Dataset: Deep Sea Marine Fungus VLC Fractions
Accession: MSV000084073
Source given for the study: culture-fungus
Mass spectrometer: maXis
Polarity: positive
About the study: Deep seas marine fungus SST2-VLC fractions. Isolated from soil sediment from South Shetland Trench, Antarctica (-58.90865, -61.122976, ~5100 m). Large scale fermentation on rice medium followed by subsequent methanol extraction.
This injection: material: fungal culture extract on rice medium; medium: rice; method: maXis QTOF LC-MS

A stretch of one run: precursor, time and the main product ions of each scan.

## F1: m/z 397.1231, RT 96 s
137.0225  4
148.0595  4
151.0380  19
153.0536  3
164.0688  4
167.0341  3
178.0509  3
179.0334  65
180.0374  7
188.0553  7
194.0457  4
195.0290  4
196.0593  10
208.0592  4
220.0606  7
222.0757  100
223.0771  13
234.0763  25
235.0784  5
250.0708  55
251.0746  7
262.0661  3
266.0883  13
280.0814  29
308.0744  10
335.0883  5
365.1443  15
397.1216  3

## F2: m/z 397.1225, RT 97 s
123.0421  3
136.0613  4
137.0221  3
151.0385  9
178.0506  3
179.0334  52
180.0366  7
188.0567  5
194.0433  3
196.0609  4
208.0602  3
219.0247  3
220.0604  8
222.0757  100
223.0784  14
234.0756  17
250.0710  42
251.0744  5
262.0706  3
266.0880  8
280.0807  28
281.0830  5
308.0772  11
335.0872  3
365.1439  7
394.1713  3
395.1076  3
397.1228  4

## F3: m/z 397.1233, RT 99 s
95.0485  2
151.0388  16
162.0781  2
179.0336  56
180.0366  4
188.0571  5
195.0276  4
196.0611  3
206.0685  3
220.0605  5
221.0654  4
222.0758  100
223.0790  10
234.0755  19
235.0802  3
250.0702  45
251.0733  4
252.0738  3
262.0705  3
266.0884  11
280.0811  29
281.0837  6
308.0768  9
309.0791  3
335.0860  4
365.1470  3
394.1696  3
395.1065  5

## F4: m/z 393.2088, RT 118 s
120.0798  1
121.0281  2
133.0858  2
134.0883  1
135.0898  1
149.0228  48
150.0258  5
151.0375  1
153.0544  2
167.0328  4
177.1130  1
179.0330  3
180.0420  1
181.0494  1
195.0291  2
196.0597  1
252.0866  2
280.0810  2
315.0509  1
317.0646  1
373.0550  3
373.2335  1
390.1360  6
391.1415  1
393.2087  100

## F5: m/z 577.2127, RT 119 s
160.0392  2
178.0495  42
179.0329  3
179.0567  9
180.0644  4
195.0285  2
196.0614  2
210.0754  100
211.0786  14
293.1137  2
294.0969  2
336.1178  3
513.1614  4
545.1849  8
546.1888  4
577.2118  2

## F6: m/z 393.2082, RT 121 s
109.0276  2
121.0273  6
139.0397  2
149.0229  100
150.0261  11
151.0382  4
167.0329  11
168.0375  2
178.0488  2
179.0338  5
180.0417  2
181.0494  6
194.0441  3
195.0269  7
196.0616  2
197.0451  2
211.0224  2
211.0590  2
266.0652  8
278.0650  2
299.0541  2
317.0649  4
355.0430  3
358.0652  2
373.0540  8
390.1360  3
393.2080  38

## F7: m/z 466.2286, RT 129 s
116.0698  2
130.0968  2
158.0920  1
175.1184  12
176.1217  1
179.0333  11
180.0370  1
194.0441  1
196.0598  24
197.0635  2
208.0599  42
209.0632  4
222.0757  2
250.1066  4
264.1224  28
265.1259  5
292.1175  5
466.2284  100

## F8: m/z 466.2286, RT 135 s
112.0866  2
116.0703  2
130.0967  2
151.0388  1
158.0923  2
175.1184  17
179.0336  17
180.0372  1
196.0600  6
208.0600  63
209.0632  5
222.0754  17
223.0791  2
264.1226  29
265.1259  4
292.1173  5
466.2284  100

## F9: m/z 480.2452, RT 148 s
122.0807  1
130.0847  1
131.1172  1
151.0377  1
179.0327  7
180.0408  1
193.0127  1
194.0439  1
195.0293  1
196.0604  13
197.0630  1
208.0601  25
209.0631  3
222.0757  2
250.1071  1
264.1225  21
265.1257  3
292.1173  3
293.1194  1
316.0809  1
329.0650  1
444.0910  1
445.1686  1
448.2159  1
464.2141  1
477.0991  1
478.2271  1
480.2440  100

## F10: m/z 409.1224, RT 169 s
124.0417  13
139.0374  15
151.0383  32
167.0333  19
179.0340  54
181.0495  16
194.0437  27
195.0290  32
208.0608  10
220.0601  12
225.0391  24
226.0415  28
248.0908  68
264.1214  17
303.0854  11
310.0550  67
315.0488  10
317.0644  18
329.0652  12
345.0593  12
346.0624  11
356.0466  19
357.0602  20
373.0556  15
374.0600  11
374.0936  12
389.0885  13
409.1236  100

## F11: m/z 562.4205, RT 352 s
95.0853  1
112.0387  2
124.0390  1
138.0180  1
140.0334  1
158.9643  1
179.0327  4
181.0491  1
208.0600  21
209.0633  2
236.0912  15
237.0945  2
238.0937  1
250.1074  2
296.2943  9
297.2975  1
310.3093  1
362.2677  1
380.2795  6
381.2827  1
396.3118  1
398.2889  1
402.2599  2
560.4050  1
562.4199  100

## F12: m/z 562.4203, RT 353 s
112.0387  1
179.0334  7
208.0601  50
209.0634  5
236.0913  39
237.0949  5
250.1066  2
296.2940  7
297.2978  1
310.3109  1
380.2787  4
402.2606  2
560.4066  1
562.4200  100

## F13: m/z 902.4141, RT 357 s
114.0550  10
140.0344  5
197.0439  5
222.0754  45
223.0794  7
250.0712  12
292.0813  31
329.0656  16
343.0806  31
355.0804  7
357.0595  30
358.0634  6
359.0762  9
364.2834  9
367.0804  5
369.0965  9
382.2953  13
400.1021  9
560.3196  26
561.3232  6
720.3352  9
722.3721  100
723.3762  45
724.3775  11
736.3314  23
737.3349  12
738.3444  24
739.3500  13

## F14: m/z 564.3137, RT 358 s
158.9621  1
179.0333  3
208.0605  17
209.0648  1
236.0912  10
237.0947  1
296.2956  3
297.2966  1
380.2775  2
402.2604  2
562.4197  38
564.3130  100

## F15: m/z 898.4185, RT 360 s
343.0807  100
344.0840  20
345.0860  3
369.0957  6
395.0755  2
722.3724  3
736.3675  10
737.3713  5

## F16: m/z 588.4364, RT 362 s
95.0853  2
97.1009  1
109.1002  1
121.1000  1
135.1167  2
179.0329  2
181.0498  2
208.0599  12
209.0639  2
236.0918  3
250.1072  10
251.1091  1
307.1654  1
322.3094  31
323.3130  6
324.3158  1
365.3508  1
394.2957  2
410.2904  1
424.2435  1
426.2572  1
426.3220  1
560.4026  2
584.4058  3
585.4081  2
586.2946  6
586.4180  2
588.4355  100

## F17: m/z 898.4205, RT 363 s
140.0703  4
197.0439  4
319.2251  4
329.0650  17
330.0683  3
337.0705  3
343.0807  100
344.0836  18
345.0865  3
353.0646  6
355.0805  17
357.0596  12
367.0810  4
369.0962  7
379.0805  4
381.0587  3
405.0587  12
720.3345  3
722.3516  80
723.3553  33
724.3570  5
734.3510  4
736.3301  11
736.3671  9
737.3348  4
737.3698  5
738.3444  4
894.3853  4

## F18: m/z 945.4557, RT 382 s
349.0694  20
350.0729  5
357.0590  5
399.1067  5
438.1158  5
448.1020  2
520.1188  12
566.3286  6
588.3101  4
670.3354  3
680.3173  4
688.3460  5
698.3306  20
699.3326  8
706.3555  5
716.3409  19
717.3438  9
734.3503  3
764.3633  3
766.3772  100
767.3807  48
768.3829  13
769.3865  2
788.3595  9
789.3634  3
940.3848  4
941.3842  4
942.4016  3

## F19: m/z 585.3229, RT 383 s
110.0961  1
112.1119  3
155.0314  1
158.0187  1
223.1077  1
233.0916  1
251.1015  3
336.3251  2
337.2369  1
338.2404  1
370.2665  1
382.2937  2
393.3853  1
402.2307  2
408.2478  2
420.2420  3
421.2426  1
423.2689  2
426.2572  10
427.2627  2
468.2694  1
553.2998  1
558.4261  1
568.4086  1
581.3456  2
582.3007  25
583.3043  11
585.3225  100

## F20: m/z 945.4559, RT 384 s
349.0703  15
350.0731  5
357.0594  7
382.2949  7
399.1054  5
404.2785  4
438.1168  4
448.1031  4
520.1202  10
544.3464  5
566.3276  12
567.3312  4
588.3106  7
680.3195  5
688.3471  4
698.3314  17
699.3340  10
706.3585  6
716.3416  22
717.3443  7
750.3449  4
766.3778  100
767.3807  49
768.3846  13
788.3596  11
940.3830  5
941.3875  6
942.4001  4

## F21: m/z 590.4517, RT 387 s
95.0850  1
109.1007  1
112.1121  1
179.0336  3
181.0489  2
208.0598  15
209.0632  2
250.1067  11
251.1085  2
307.1645  1
324.3253  45
325.3286  10
326.3326  1
382.2935  2
408.3098  1
426.2581  4
427.2608  1
586.3265  6
586.4214  2
587.3284  2
587.4236  1
588.3106  27
588.4351  2
590.4508  100

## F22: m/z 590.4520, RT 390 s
95.0854  1
112.0390  1
179.0335  5
208.0599  34
209.0636  4
236.0914  32
237.0948  4
250.1068  4
324.3253  15
325.3281  3
338.3410  1
382.2942  1
426.2582  2
586.3268  5
586.4178  1
587.3284  2
587.4222  1
588.3104  12
588.4366  1
590.4512  100

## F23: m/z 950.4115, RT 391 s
349.0698  9
350.0725  2
399.1061  2
485.3073  100
486.3103  29
487.3127  5
520.1201  11
521.1238  3
698.3301  6
699.3340  3
716.3416  5
717.3430  4
766.3782  30
767.3809  22
768.3832  6
788.3595  11
789.3632  6
932.4020  2
950.4120  65

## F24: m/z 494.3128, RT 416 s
97.0631  4
104.1069  17
120.9868  7
124.9994  15
151.0378  8
153.0532  9
167.0346  4
179.0333  22
181.0488  4
184.0724  40
194.0441  16
195.0274  8
196.0594  33
208.0601  8
220.0608  4
222.0754  6
238.0694  17
250.0737  4
263.2378  5
281.2469  7
339.2898  18
340.2926  6
458.2891  34
459.2920  8
476.2993  100
477.3022  36
478.3089  6
494.3109  45

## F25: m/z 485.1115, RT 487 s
120.9873  1
131.1182  1
133.0854  1
158.9632  2
162.9057  1
177.1108  1
223.0625  1
224.0645  1
225.0439  1
225.0602  1
226.0452  1
227.0394  1
281.0502  1
282.0502  1
283.0469  1
283.1746  5
298.0827  1
299.0596  1
299.0799  1
300.0627  1
315.1783  1
350.2660  1
356.0668  1
357.0701  1
413.1815  1
465.3817  1
481.3320  1
485.1114  100

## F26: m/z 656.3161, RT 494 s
120.9871  3
151.0389  2
179.0341  10
220.0600  5
222.0757  100
223.0789  13
240.0862  13
337.2736  12
338.2759  3
654.3002  2

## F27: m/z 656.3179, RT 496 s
120.9872  4
151.0385  2
179.0334  12
220.0604  5
222.0756  100
223.0791  14
240.0862  16
337.2730  14
338.2762  2
654.3008  3

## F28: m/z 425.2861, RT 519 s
107.9664  1
120.9869  15
129.9866  1
149.0250  1
158.9628  4
184.8878  2
195.1239  1
214.8787  1
216.8762  1
218.9869  1
225.8875  1
263.2368  1
286.9712  4
290.8947  1
290.9437  1
301.1410  2
313.2731  1
335.8622  1
342.2650  1
377.3240  1
384.1946  4
385.2343  1
394.8307  1
409.1743  1
410.4338  1
423.2400  1
423.2683  1
425.2863  100

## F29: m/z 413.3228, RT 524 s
107.9663  1
114.0535  1
120.9871  3
158.9630  1
273.0285  11
274.0314  1
301.1404  1
413.3230  100

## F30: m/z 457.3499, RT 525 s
107.9670  2
118.9709  1
120.9869  12
126.8948  1
129.9883  1
151.0198  1
158.9643  1
184.8884  4
185.8888  1
256.9614  3
273.0283  3
313.2756  1
317.9061  1
320.8627  2
337.2713  1
373.2321  1
413.1849  15
413.2663  5
414.1868  7
414.2693  2
417.2008  1
454.4406  3
455.1888  3
455.2148  1
455.2762  1
455.3347  1
455.4469  1
457.3489  100

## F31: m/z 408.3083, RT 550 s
107.9666  8
108.0421  10
120.9867  41
129.9861  16
135.0023  12
136.0730  10
136.9614  9
150.0883  16
158.9631  16
164.1044  9
178.1194  24
184.8877  13
192.1374  12
206.1509  24
221.1765  11
222.9116  17
236.1613  49
250.1779  81
251.1800  9
266.1726  14
339.1554  15
360.3224  67
361.3264  17
405.1718  21
405.2014  10
405.2923  11
406.2997  10
406.3282  100

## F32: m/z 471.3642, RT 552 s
107.9666  1
120.9860  6
129.9866  4
136.9115  1
158.9642  4
184.8886  2
191.1018  1
194.1146  1
197.9731  1
265.9646  1
284.9528  2
290.9001  1
316.9830  1
339.1561  2
413.2664  4
414.2647  1
427.1994  1
450.3845  2
467.2773  1
467.3315  1
467.3623  2
468.4176  1
468.4549  3
469.2251  1
469.2917  2
469.3277  31
469.4318  1
471.3645  100

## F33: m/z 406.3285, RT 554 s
120.9861  2
222.9125  2
250.1782  2
360.3228  59
361.3255  14
406.3281  100

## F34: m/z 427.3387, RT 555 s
97.0260  1
107.9670  2
115.0356  2
120.9874  9
122.9917  1
158.9638  19
184.8893  3
222.9146  1
226.9516  4
242.8462  2
252.9224  2
282.8859  2
294.9386  2
309.2795  2
311.2922  2
313.2722  2
338.3409  3
339.1598  1
357.1486  1
369.2411  1
385.2330  3
389.2159  1
409.1707  1
424.3078  1
425.2123  4
425.3041  3
425.3252  5
427.3387  100

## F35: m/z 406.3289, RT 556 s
120.9864  3
158.9629  1
222.9128  2
360.3230  65
361.3258  14
362.3295  2
406.3284  100

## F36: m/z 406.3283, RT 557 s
120.9873  2
158.9632  2
184.8886  2
222.9118  2
250.1761  1
339.1571  1
360.3227  61
361.3264  11
406.3283  100

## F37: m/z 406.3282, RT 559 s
118.9706  1
120.9867  3
129.9865  2
135.0016  1
136.9606  2
158.9630  2
222.9110  2
360.3227  49
361.3271  11
362.3287  1
406.3283  100

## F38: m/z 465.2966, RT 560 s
107.9661  8
120.9864  59
129.9877  12
135.0029  6
136.9603  4
153.0521  4
158.9638  12
184.8896  8
226.9494  5
239.1487  5
256.9600  6
282.8857  6
325.9819  4
335.1613  9
372.9043  4
391.2238  22
392.2304  14
409.2345  5
417.2764  15
418.2796  8
432.2989  100
433.3019  27
434.3055  8
462.4050  4
463.2821  10
463.3491  4
463.4099  11
465.2990  28

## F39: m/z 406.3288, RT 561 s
120.9873  6
129.9876  3
132.9866  1
135.0043  1
136.9592  4
158.9634  6
184.8896  2
222.9119  4
224.9082  3
250.1788  1
274.9022  1
339.1554  1
360.3228  61
361.3259  11
362.3319  2
406.3282  100

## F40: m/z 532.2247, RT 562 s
109.1016  2
120.9868  54
121.9902  2
129.9872  4
184.8885  8
185.8878  3
226.9520  4
256.9620  27
286.9709  2
319.2993  3
324.9473  4
336.3244  5
350.8735  3
358.3072  100
359.3105  26
360.3216  28
361.3271  7
376.3175  7
404.3139  10
405.3168  3
469.3264  4
528.4596  3
529.3694  24
529.4059  13
530.3729  8
530.4091  4
530.4694  12
532.2243  49

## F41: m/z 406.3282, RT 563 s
120.9869  5
129.9868  4
135.0014  3
136.9599  3
158.9643  4
184.8883  1
220.9092  1
222.9122  3
224.9073  1
250.1783  1
268.1022  1
360.3228  55
361.3264  13
403.3595  1
406.3285  100

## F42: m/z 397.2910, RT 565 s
107.9660  1
115.0374  1
118.9709  1
120.9867  11
121.9904  1
128.0707  2
132.9865  1
135.0037  1
136.9599  1
142.9701  1
158.9641  3
162.9116  1
184.8893  2
209.0063  1
212.8833  1
219.1736  1
220.1787  1
246.9729  1
252.8784  1
274.9076  1
282.8869  1
302.2451  1
348.2505  2
357.1480  1
378.2996  1
394.2553  5
395.2526  2
397.2916  100

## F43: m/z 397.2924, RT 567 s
120.9866  18
121.9899  3
123.9406  1
128.0706  3
129.9881  2
135.0024  1
136.9605  3
158.9639  4
162.9977  1
184.8899  2
185.8918  1
212.8818  1
219.1758  5
222.9119  1
246.9715  2
274.9048  1
276.8992  1
280.8929  1
282.8833  2
284.9469  1
296.2909  1
348.2505  3
394.2561  5
395.2152  1
395.2454  2
395.2563  3
395.3091  1
397.2919  100

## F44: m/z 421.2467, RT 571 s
107.9660  7
120.9866  100
121.9899  4
129.9873  8
145.9618  2
158.9637  10
184.8878  7
188.9753  3
195.1221  3
196.9969  72
198.0007  6
216.9219  6
218.9179  3
218.9852  11
226.9522  5
256.9601  6
282.8851  5
284.8128  2
286.9725  26
309.1228  52
310.1269  14
341.2637  4
363.2499  4
419.2000  2
419.2213  3
419.2717  4
419.3107  5
421.2472  47

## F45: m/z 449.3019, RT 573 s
107.9666  15
118.9722  5
120.9868  88
129.9873  6
149.0229  13
158.9638  9
174.9373  10
175.0337  6
184.8889  5
226.9518  5
246.9330  5
256.9624  4
337.1762  36
338.1838  5
377.2080  11
383.1839  5
385.2327  14
391.2197  5
392.2322  96
393.2385  100
394.2423  18
395.2443  7
411.2514  7
445.3264  13
446.3325  6
447.2866  41
447.3374  6
449.3020  71

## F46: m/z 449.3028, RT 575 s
107.9667  16
120.9869  100
149.0235  17
158.9623  16
175.0331  9
184.8885  9
218.9851  8
226.9530  14
242.9252  6
243.9411  9
246.9330  6
256.9608  8
286.9746  9
316.9838  9
337.1752  32
338.1817  13
377.2061  8
383.1815  7
392.2314  90
393.2396  70
394.2419  18
395.2486  6
411.2503  8
445.3290  21
447.2484  7
447.2868  53
447.3655  7
449.3010  64

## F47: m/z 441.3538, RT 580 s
107.9657  2
117.0900  1
120.9869  13
129.9877  2
131.1169  1
136.9606  4
158.9635  5
162.9080  1
162.9974  1
175.0147  1
184.8893  2
200.2411  1
218.9832  1
236.0565  1
236.9050  1
237.0519  2
284.9500  1
286.9714  2
316.9780  1
383.1833  2
385.1863  1
385.2354  1
421.3683  1
437.2332  1
438.2513  1
438.3343  8
439.3174  13
441.3537  100

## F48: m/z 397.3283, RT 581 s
115.0358  1
120.9869  17
121.9894  1
123.9414  1
124.8955  1
128.0717  1
129.9881  1
135.0016  1
136.9604  2
140.0692  1
158.9641  5
161.0200  1
184.8869  3
209.0032  1
218.9184  2
230.9414  1
242.8927  1
274.9072  1
282.8867  2
284.9484  1
294.8614  1
302.2432  2
348.2512  2
357.2032  1
394.2554  7
395.2585  3
395.3110  1
397.3279  100

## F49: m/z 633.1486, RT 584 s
120.9866  6
135.0037  1
136.9605  1
142.9689  1
158.9636  1
184.8874  2
225.0405  1
226.9515  3
256.9617  1
286.9716  1
294.9388  1
295.9726  1
316.9833  1
355.0674  1
356.0688  1
357.0672  1
362.9276  1
371.1011  1
372.0995  1
373.0986  1
430.9141  1
629.5829  1
630.5943  1
631.1131  1
631.4389  2
631.4710  2
631.5997  1
633.1486  100

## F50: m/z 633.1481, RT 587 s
120.9868  14
128.9528  2
135.0020  2
136.9597  1
158.9638  2
184.8880  4
226.9512  6
256.9610  2
286.9721  2
294.9395  3
295.9731  2
316.9844  2
324.9456  1
362.9257  4
371.1008  1
373.0954  1
427.2090  2
430.9119  1
628.5777  1
629.4498  1
629.5830  1
630.3601  1
630.5915  5
631.1126  2
631.4362  3
631.4730  4
631.5990  2
633.1482  100

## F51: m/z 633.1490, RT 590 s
118.9715  2
120.9870  30
121.9901  2
136.9594  2
158.9633  8
184.8878  11
226.9515  12
256.9622  4
282.8850  2
286.9715  4
294.9387  10
295.9716  5
316.9840  2
362.9256  8
372.1018  3
427.2090  2
430.9142  7
628.5781  4
629.2695  2
629.4571  2
629.5834  4
630.3586  2
630.5948  8
631.1116  8
631.4373  7
631.4733  8
631.5970  4
633.1490  100
